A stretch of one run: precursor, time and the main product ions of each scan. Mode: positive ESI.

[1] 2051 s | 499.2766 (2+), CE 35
```
263.1275; 301
417.0042; 45
426.0169; 172
434.3985; 43
442.8293; 48
476.5754; 84
481.8566; 190
482.5159; 81
490.6173; 152
580.4983; 40
598.4777; 57
641.4926; 68
717.4321; 51
735.4830; 999
736.4965; 292
756.4432; 307
757.5699; 126
```

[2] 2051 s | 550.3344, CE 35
```
197.1474; 62
239.1772; 656
256.2078; 549
295.2252; 225
385.3223; 105
391.3572; 76
402.3360; 263
419.2914; 281
434.3185; 223
437.3848; 999
451.3879; 61
515.3231; 244
516.3580; 82
532.4461; 65
533.3437; 192
```

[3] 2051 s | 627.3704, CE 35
```
217.1144; 56
294.2817; 99
312.2635; 113
318.1525; 125
365.3200; 61
367.3732; 76
383.3187; 124
393.2130; 394
411.3066; 999
528.3467; 121
583.6259; 46
609.4678; 485
```

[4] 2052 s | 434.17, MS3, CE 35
```
263.1939; 955
312.7786; 71
321.2962; 505
351.5750; 81
360.6015; 243
411.2797; 157
412.3581; 86
416.0697; 199
425.3954; 999
```

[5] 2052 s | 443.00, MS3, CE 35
```
411.3757; 43
434.0536; 999
434.8132; 157
```

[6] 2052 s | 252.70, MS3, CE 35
```
135.9675; 491
140.1314; 176
148.6163; 61
162.6527; 377
181.0524; 488
200.6490; 86
210.2929; 68
221.6978; 156
223.0166; 170
224.8402; 144
230.2405; 300
239.2135; 999
244.1965; 70
```

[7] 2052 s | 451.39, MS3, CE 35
```
140.1451; 49
157.0516; 60
261.4247; 44
275.1745; 107
292.2723; 103
295.1474; 57
302.9067; 129
320.2770; 419
321.3062; 148
338.2344; 594
339.2804; 59
392.5321; 44
415.3407; 75
433.2223; 69
434.2965; 999
435.4366; 106
```

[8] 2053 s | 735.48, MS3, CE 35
```
251.3563; 65
397.4543; 76
476.4731; 111
494.2620; 324
580.4758; 419
598.3378; 180
603.8325; 52
604.4985; 139
607.2809; 158
620.4362; 106
622.2559; 235
650.4678; 77
672.5806; 47
673.3622; 41
689.4702; 63
690.4893; 59
699.2438; 47
700.4066; 192
707.6028; 790
717.4821; 999
718.5577; 370
```

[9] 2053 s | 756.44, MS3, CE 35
```
339.1841; 41
351.4075; 58
363.3281; 53
364.2341; 68
381.2619; 54
382.2772; 83
400.1772; 75
459.2584; 68
466.3757; 77
476.4098; 216
477.3664; 66
494.4363; 999
641.4877; 307
738.3018; 123
739.3797; 94
```

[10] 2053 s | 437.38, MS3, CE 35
```
168.7788; 42
197.1946; 63
239.1503; 580
256.1329; 518
274.2573; 999
321.2536; 156
378.4900; 46
402.1986; 199
420.3274; 169
```

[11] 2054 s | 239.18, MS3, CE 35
```
138.0526; 999
155.0104; 110
179.9233; 131
195.2025; 70
196.0990; 110
197.2543; 75
211.1061; 155
222.1835; 320
```

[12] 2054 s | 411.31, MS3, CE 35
```
211.0622; 81
292.2717; 188
310.2097; 61
312.1732; 77
365.1927; 51
367.3643; 123
383.2450; 161
393.2989; 999
```

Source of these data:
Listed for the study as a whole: food metagenome, blank sample
MS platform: LTQ-FT (Thermo Fisher Scientific)
Sample: organism: food metagenome; food: Cheeses (processed)
Study: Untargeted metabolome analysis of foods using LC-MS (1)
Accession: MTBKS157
